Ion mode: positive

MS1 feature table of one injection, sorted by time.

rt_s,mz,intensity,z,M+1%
1054,583.598,3.5e1,-,-
1054,509.481,2.3e1,-,-
1055,597.610,4.4e1,-,-
1055,273.166,4.2e1,-,-
1055,535.494,3.3e1,-,-
1055,586.538,3.1e1,-,-
1055,1021.637,5.0e1,-,-
1055,492.448,2.4e1,-,-
1055,1023.671,1.7e1,-,-
1056,553.545,5.1e1,-,-
1056,613.534,3.2e1,-,-
1056,546.501,2.8e1,-,-
1056,569.857,1.9e1,-,-
1056,515.366,1.6e1,-,-
1056,365.891,1.3e1,-,-
1056,102.128,4.3e1,-,-
1056,539.526,3.2e1,-,-
1056,719.719,2.6e1,-,-
1056,462.849,2.5e1,-,-
1056,766.735,2.4e1,-,-
1056,518.462,1.9e1,-,-
1056,506.474,1.8e1,-,-
1056,575.409,1.5e1,-,-
1056,835.761,1.2e1,-,-
1057,675.646,3.3e1,-,-
1057,532.485,2.5e1,-,-
1057,726.679,1.9e1,-,-
1057,773.813,2.8e1,-,-
1057,471.336,2.2e1,-,-
1057,909.781,1.9e1,-,-
1057,1007.740,1.7e1,-,-
1057,524.828,1.6e1,-,-
1057,804.798,1.2e1,-,-
1058,716.700,3.5e1,-,-
1058,637.639,4.5e1,-,-
1058,338.345,2.5e1,-,-
1058,304.969,2.0e1,-,-
1058,746.733,1.7e1,-,-
1059,626.636,2.7e1,-,-
1059,1013.825,4.2e1,-,-
1059,614.561,3.4e1,-,-
1059,902.728,2.1e1,-,-
1060,909.800,2.9e1,-,-
1060,569.576,2.4e1,-,-
1060,1175.699,1.6e1,-,-
1060,896.762,1.5e1,-,-
1060,690.676,5.4e1,-,-
1060,609.464,4.4e1,-,-
1060,1142.725,4.1e1,-,-
1060,666.814,3.9e1,-,-
1060,1210.715,3.8e1,-,-
1060,1278.695,3.5e1,-,-
1060,601.542,3.4e1,-,-
1060,698.659,2.8e1,-,-
1060,635.887,2.1e1,-,-
1060,810.859,1.5e1,-,-
1061,1221.739,4.1e1,-,-
1061,1217.789,3.8e1,-,-
1061,680.675,3.6e1,-,-
1061,615.554,3.4e1,-,-
1061,1346.695,3.1e1,-,-
1061,1126.760,2.6e1,-,-
1061,1414.675,2.5e1,-,-
1061,1246.766,4.8e1,-,-
1061,672.631,4.7e1,-,-
1061,1006.755,4.6e1,-,-
1061,675.656,3.7e1,-,-
1061,613.530,3.6e1,-,-
1061,102.091,2.1e1,-,-
1061,722.415,2.0e1,-,-
1061,712.892,1.8e1,-,-
1062,1382.759,5.3e1,-,-
1062,1178.783,5.3e1,-,-
1062,607.591,4.9e1,-,-
1062,1081.806,4.4e1,-,-
1062,549.510,3.1e1,-,-
1062,706.726,3.0e1,-,-
1062,567.901,2.9e1,-,-
1062,975.793,2.2e1,-,-
1062,1317.706,2.0e1,-,-
1062,674.645,5.2e1,-,-
1062,652.674,4.8e1,-,-
1062,633.601,4.6e1,-,-
1062,945.825,4.2e1,-,-
1062,691.670,3.4e1,-,-
1062,522.495,3.4e1,-,-
1062,575.529,3.3e1,-,-
1062,446.884,2.4e1,-,-
1062,786.820,2.1e1,-,-
1062,541.558,2.1e1,-,-
1062,804.819,2.0e1,-,-
1062,650.850,1.8e1,-,-
1063,630.586,5.5e1,-,-
1063,1314.750,3.8e1,-,-
1063,1518.701,2.4e1,-,-
1063,1657.657,1.8e1,-,-
1063,508.925,1.4e1,-,-
1063,1039.721,1.3e1,-,-
1063,563.515,3.9e1,-,-
1063,682.647,3.5e1,-,-
